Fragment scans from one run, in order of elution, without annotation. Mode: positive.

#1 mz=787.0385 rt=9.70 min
medium (5-25%) at m/z 117.0895,175.1351,184.0732,186.1242,215.1438,233.1723,273.1851,291.2140,389.2468,505.3300,563.3741.
tall (>25%) at m/z 447.2927,784.5643,787.0413.

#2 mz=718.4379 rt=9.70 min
medium (5-25%) at m/z 237.0039,239.0927,264.9997,267.0851,295.1545,311.0038,311.0751,367.1359,395.1333,424.2035,497.2730.
tall (>25%) at m/z 323.1483,397.2217,423.2023.

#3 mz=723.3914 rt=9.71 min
short (<5%) at m/z 333.0334,413.2672,414.2648,423.2027,424.2042,555.2050,593.2567,611.2628,669.3336,721.4171.
medium (5-25%) at m/z 337.1034,667.3292,668.3351.
tall (>25%) at m/z 723.3912.

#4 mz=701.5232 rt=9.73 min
medium (5-25%) at m/z 175.1299,313.0180,447.2959,484.2197,701.5176.
tall (>25%) at m/z 233.1738,297.0206,315.0355,369.0802,371.0960,425.1430,427.1577,483.2249,613.3545.

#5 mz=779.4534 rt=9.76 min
medium (5-25%) at m/z 115.0751,157.1176,291.2117,367.2649,389.2456,425.3079,447.2939,505.3238,621.4122,737.5059.
tall (>25%) at m/z 117.0896,175.1323,233.1729,779.4534.

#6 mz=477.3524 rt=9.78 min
short (<5%) at m/z 105.0736,121.1034,123.1175,125.0979,127.1095,131.0852,135.1177,145.1038,147.1320,191.1804.
medium (5-25%) at m/z 161.1347,183.1393,189.1609.
tall (>25%) at m/z 477.3551.

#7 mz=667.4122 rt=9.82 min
medium (5-25%) at m/z 171.1480,187.1365,197.0734,227.1272,325.1993,365.1368,377.3257,479.4045,600.4261,621.4090,622.4196,664.4977,665.4699.
tall (>25%) at m/z 599.4258.

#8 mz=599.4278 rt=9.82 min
medium (5-25%) at m/z 111.1383,121.0984,125.1004,147.1161,149.1260,177.1276,203.0699,218.1044,319.1806,321.2367,529.4169,553.3041,597.4028.
tall (>25%) at m/z 599.4241.

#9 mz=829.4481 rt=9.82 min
medium (5-25%) at m/z 83.0986,179.2064,215.1693,365.1350,367.1488,407.2045,483.3806,484.3856,489.3615,826.5892,827.5068,827.5653,827.6132.
tall (>25%) at m/z 829.4427.

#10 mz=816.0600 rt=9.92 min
medium (5-25%) at m/z 157.1235,244.1648,409.0758,813.6351.
tall (>25%) at m/z 117.0907,175.1320,186.1226,215.1430,233.1732,389.2578,447.2902,563.3770,813.5814,816.0590.

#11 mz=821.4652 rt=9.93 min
medium (5-25%) at m/z 184.0749,354.0193,365.1351,378.3338,423.3189,467.3025,483.3757,507.4038,620.5403,817.5693,818.5933,819.5575,819.6216.
tall (>25%) at m/z 821.4634.

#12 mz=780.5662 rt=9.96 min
medium (5-25%) at m/z 157.1211,277.2188,487.3172,505.3426,778.4373.
tall (>25%) at m/z 117.0919,175.1323,195.1493,233.1789,291.2158,349.2552,525.8477,563.3708,777.4565.

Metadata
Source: Homo sapiens
Mass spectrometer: maXis
Study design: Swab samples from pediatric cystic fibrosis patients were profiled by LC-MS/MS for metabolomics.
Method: maXis LC-MS/MS
Clinical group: pediatric cystic fibrosis
Project: Pediatric CF samples
